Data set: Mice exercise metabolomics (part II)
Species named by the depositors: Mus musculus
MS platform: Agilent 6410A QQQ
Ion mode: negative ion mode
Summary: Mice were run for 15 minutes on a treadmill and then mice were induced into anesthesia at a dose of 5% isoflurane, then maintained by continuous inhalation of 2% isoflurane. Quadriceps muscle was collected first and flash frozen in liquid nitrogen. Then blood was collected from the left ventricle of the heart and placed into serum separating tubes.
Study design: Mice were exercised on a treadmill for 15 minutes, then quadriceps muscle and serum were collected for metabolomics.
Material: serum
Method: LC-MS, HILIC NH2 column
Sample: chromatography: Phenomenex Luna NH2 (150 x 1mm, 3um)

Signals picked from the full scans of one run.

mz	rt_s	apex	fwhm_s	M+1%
694.959	456	1.2e3	173	-
245.107	456	8.2e2	16	-
194.065	456	7.6e2	14	-
983.994	457	7.9e2	60	-
174.061	458	1.3e3	15	-
273.121	458	8.1e2	8	-
215.043	458	7.3e2	26	-
176.934	459	9.1e2	13	-
241.118	459	7.3e2	6	-
274.060	460	1.6e3	8	-
644.967	460	7.8e2	8	-
280.990	461	1.4e3	74	-
280.992	462	1.3e3	10	-
204.920	462	8.7e2	9	-
254.909	462	7.5e2	14	-
257.057	463	1.8e3	15	-
286.107	463	1.6e3	57	-
375.199	463	8.1e2	10	-
325.030	463	8.0e2	14	-
318.158	464	9.2e2	4	-
352.865	464	7.8e2	14	-
275.116	465	1.4e3	13	-
94.987	465	1.1e3	8	-
336.905	465	7.5e2	21	-
287.114	465	7.5e2	14	-
253.224	466	1.4e3	12	-
253.028	466	1.3e3	11	-
254.966	466	1.1e3	9	-
173.082	466	1.0e3	30	-
194.991	466	9.8e2	6	-
185.158	466	9.5e2	45	-
143.074	466	8.6e2	20	-
409.212	466	8.4e2	9	-
255.032	467	1.2e3	12	-
261.134	467	1.0e3	43	-
292.898	467	8.3e2	26	-
155.075	467	7.9e2	19	-
444.978	469	9.4e2	30	-
197.000	469	8.5e2	27	-
215.097	469	7.9e2	10	-
287.110	469	7.3e2	6	-
330.989	470	1.0e3	15	-
281.251	471	1.5e3	5	-
176.930	471	9.4e2	6	-
353.142	471	8.3e2	7	-
127.045	472	7.5e2	12	-
210.925	473	1.5e3	20	-
880.032	473	7.5e2	9	-
188.943	474	9.7e2	5	-
289.125	474	8.3e2	9	-
155.073	474	8.3e2	20	-
281.252	475	1.7e3	25	-
265.153	475	1.4e3	52	-
254.962	475	1.2e3	16	-
192.074	477	1.0e3	14	-
259.121	477	9.3e2	9	-
430.982	477	8.1e2	30	-
253.026	478	1.3e3	68	-
176.931	480	9.0e2	7	-
215.098	481	8.9e2	8	-
129.061	481	8.2e2	11	-
333.158	481	8.2e2	16	-
270.885	481	7.7e2	15	-
254.912	481	7.5e2	12	-
275.111	482	1.3e3	13	-
261.138	482	1.1e3	19	-
171.107	482	9.6e2	23	-
275.114	483	1.3e3	33	-
806.990	483	1.2e3	243	-
277.127	483	9.7e2	7	-
293.178	483	8.2e2	12	-
205.061	485	8.0e2	8	-
361.189	486	7.8e2	12	-
334.151	486	7.8e2	19	-
444.976	487	1.0e3	102	-
225.087	488	1.5e3	51	-
211.069	488	1.4e3	17	-
289.079	488	1.0e3	28	33
347.177	488	7.4e2	9	-
156.957	489	1.7e3	47	-
180.998	489	1.4e3	6	-
487.300	489	7.3e2	4	-
143.073	489	7.3e2	10	-
255.030	490	1.3e3	27	-
248.052	490	1.0e3	8	-
180.993	491	1.2e3	6	-
333.164	493	7.7e2	36	-
192.907	495	8.0e2	51	-
352.862	495	7.9e2	46	-
127.047	497	7.3e2	8	-
176.930	498	9.9e2	8	-
344.997	498	7.9e2	16	-
194.986	499	8.7e2	11	-
173.082	499	7.7e2	5	-
188.943	500	1.1e3	38	-
430.977	500	8.8e2	36	-
258.928	500	7.6e2	15	-
286.108	501	1.2e3	35	-
280.988	502	1.4e3	13	-
277.132	502	1.1e3	50	-
361.195	502	8.7e2	11	-
254.908	502	7.5e2	23	-
98.957	503	1.3e3	59	-
198.969	504	8.7e2	8	-
284.270	505	1.7e3	16	-
122.972	505	1.5e3	65	-
494.971	506	1.0e3	21	-
194.062	506	7.5e2	44	-
194.990	507	1.0e3	24	-
269.249	507	8.8e2	10	-
196.999	508	9.2e2	17	-
134.978	509	1.4e3	77	-
175.166	509	1.1e3	108	-
394.980	509	1.1e3	158	-
352.044	509	7.3e2	32	-
214.152	510	1.1e3	11	-
254.961	510	1.0e3	6	-
176.932	510	8.8e2	10	-
292.893	510	7.7e2	15	-
287.111	511	7.4e2	16	-
281.253	512	1.6e3	107	-
286.105	512	1.2e3	27	-
214.148	512	1.1e3	7	-
318.153	512	8.3e2	39	-
215.040	512	7.6e2	11	-
263.052	512	7.4e2	19	-
156.956	513	1.6e3	49	-
171.105	513	9.8e2	14	-
259.122	513	8.8e2	20	-
257.056	514	1.2e3	11	-
372.116	514	7.9e2	30	-
352.038	514	7.4e2	9	-
129.060	515	1.3e3	81	-
261.067	515	8.5e2	5	-
261.133	515	8.5e2	16	-
187.101	516	8.5e2	10	-
155.076	517	1.7e3	21	-
274.063	517	1.6e3	92	-
285.052	517	1.6e3	19	-
211.073	517	1.2e3	10	-
265.151	517	1.1e3	32	-
112.992	517	7.7e2	9	-
1041.045	518	7.5e2	12	-
255.032	519	1.1e3	26	-
330.984	519	1.0e3	17	-
215.097	519	8.2e2	32	-
199.175	520	1.4e3	69	-
257.061	520	1.1e3	5	-
127.044	520	1.1e3	23	-
644.962	520	8.8e2	35	-
186.979	521	1.6e3	43	-
261.061	521	1.1e3	12	-
204.918	521	1.0e3	51	-
330.989	521	9.2e2	5	-
394.982	521	8.2e2	37	-
138.947	522	1.3e3	45	-
289.082	522	1.0e3	20	-
210.924	523	1.4e3	61	-
275.116	523	1.3e3	9	-
188.946	523	1.2e3	49	-
224.173	523	8.8e2	9	-
257.057	525	1.5e3	5	-
194.986	525	9.8e2	15	-
292.900	525	8.0e2	10	-
293.180	525	7.9e2	10	-
173.084	526	8.6e2	31	-
336.906	526	7.8e2	19	-
430.978	526	7.7e2	37	-
254.964	527	1.4e3	21	-
211.070	527	1.2e3	13	-
176.931	527	9.1e2	7	-
269.248	528	8.4e2	11	-
330.985	529	1.1e3	14	-
257.054	530	1.4e3	24	-
289.080	530	1.1e3	6	-
880.022	530	1.0e3	430	-
968.002	530	8.4e2	80	-
270.886	530	8.3e2	39	-
292.895	530	8.0e2	13	-
285.049	531	1.8e3	9	-
253.029	531	1.2e3	8	-
215.043	531	7.4e2	21	-
128.039	532	8.1e2	14	-
377.201	532	7.3e2	19	-
380.980	533	9.2e2	31	-
224.170	533	8.3e2	12	-
174.063	534	1.3e3	117	-
261.136	534	9.0e2	41	-
273.129	534	7.9e2	13	-
318.151	534	7.7e2	6	-
143.076	535	8.6e2	12	-
253.220	536	1.3e3	22	-
274.064	536	1.2e3	21	-
325.027	536	7.9e2	11	-
155.072	536	7.3e2	20	-
253.025	537	1.5e3	33	-
176.934	538	1.0e3	45	-
269.251	538	1.0e3	13	-
192.907	538	8.4e2	7	-
156.991	538	8.3e2	15	-
